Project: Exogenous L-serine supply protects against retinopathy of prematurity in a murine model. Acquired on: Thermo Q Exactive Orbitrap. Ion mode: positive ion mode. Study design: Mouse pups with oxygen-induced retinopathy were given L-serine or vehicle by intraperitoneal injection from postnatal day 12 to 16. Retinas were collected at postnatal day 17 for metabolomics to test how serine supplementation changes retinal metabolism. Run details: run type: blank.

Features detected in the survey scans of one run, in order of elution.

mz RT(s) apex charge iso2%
324.1463 373 1.4e4 - -
473.3197 373 6.8e3 - -
145.0127 374 3.2e4 - -
373.1200 374 9.5e3 - -
276.1068 374 6.6e3 - -
274.9308 374 6.0e3 - -
144.9506 377 3.7e4 - -
138.1275 377 1.1e4 - -
134.1173 377 6.5e3 - -
145.0138 378 3.5e4 - -
359.0245 378 1.2e4 - -
350.0729 378 9.0e3 - -
210.8982 378 7.1e3 - -
78.9847 378 6.9e3 - -
259.1222 381 6.7e3 - -
150.0658 381 5.9e3 - -
126.0549 382 1.4e4 - -
371.1617 382 1.3e4 - -
174.1120 382 9.3e3 - -
350.0775 382 8.3e3 - -
111.0806 382 8.2e3 - -
292.0700 382 8.2e3 - -
721.6437 382 7.3e3 - -
200.2366 382 5.9e3 - -
229.1540 384 8.9e3 - -
156.1491 384 7.3e3 - -
240.0039 384 6.6e3 - -
243.0832 385 1.1e4 - -
183.0758 385 1.0e4 - -
262.1641 385 8.5e3 - -
98.0968 385 8.5e3 - -
252.9963 385 7.0e3 - -
152.9480 385 6.8e3 - -
140.9854 386 9.3e3 - -
179.0632 386 6.6e3 - -
114.0551 388 2.9e4 - -
124.1120 388 1.0e4 - -
203.0909 388 6.6e3 - -
117.0659 389 4.5e4 - -
89.0350 389 3.6e4 - -
89.0714 389 3.6e4 - -
128.0817 389 3.1e4 - -
156.0764 389 3.0e4 - -
116.0819 389 2.7e4 - -
167.0923 389 1.7e4 - -
132.0766 389 1.6e4 - -
139.0612 389 1.4e4 - -
142.0972 389 1.3e4 - -
145.0968 389 1.2e4 - -
164.0814 389 7.2e3 - -
76.0762 389 6.2e3 - -
331.0631 390 1.9e4 - -
142.0497 390 8.1e3 - -
187.1435 390 7.0e3 - -
228.1951 390 6.3e3 - -
120.0556 390 5.9e3 - -
341.0141 392 7.0e3 - -
124.0505 392 6.0e3 - -
412.8890 393 7.4e3 - -
172.1691 393 6.2e3 - -
146.9485 394 1.2e4 - -
122.0595 394 7.6e3 - -
137.0648 396 8.0e3 - -
130.1316 399 4.9e4 - -
121.1012 399 6.8e3 - -
134.1173 400 6.1e3 - -
141.1020 401 8.4e3 - -
84.4360 401 7.2e3 - -
166.0492 401 6.5e3 - -
137.0820 403 4.1e4 - -
113.0347 403 9.6e3 - -
187.0034 403 8.6e3 - -
175.0973 403 8.5e3 - -
105.9536 404 5.7e4 - -
166.0719 404 7.0e3 - -
228.1700 404 6.9e3 - -
315.2997 405 9.2e3 - -
84.4353 405 7.2e3 - -
172.1327 405 6.3e3 - -
130.1326 407 3.4e4 - -
169.1330 407 8.5e3 - -
187.1070 407 7.0e3 - -
142.0860 408 2.1e4 - -
146.9474 408 1.7e4 - -
75.0558 411 5.3e4 - -
102.0664 411 2.7e4 - -
145.0968 411 1.0e4 - -
135.0876 411 9.7e3 - -
185.1167 411 7.9e3 - -
115.0503 412 1.1e4 - -
244.0920 413 8.3e3 - -
111.1170 413 7.9e3 - -
224.0479 413 7.8e3 - -
212.8964 413 6.9e3 - -
259.1221 413 6.9e3 - -
420.9514 413 6.3e3 - -
307.0266 415 4.8e4 - -
145.0138 415 3.5e4 - -
149.0917 415 3.0e4 - -
316.9778 415 2.7e4 - -
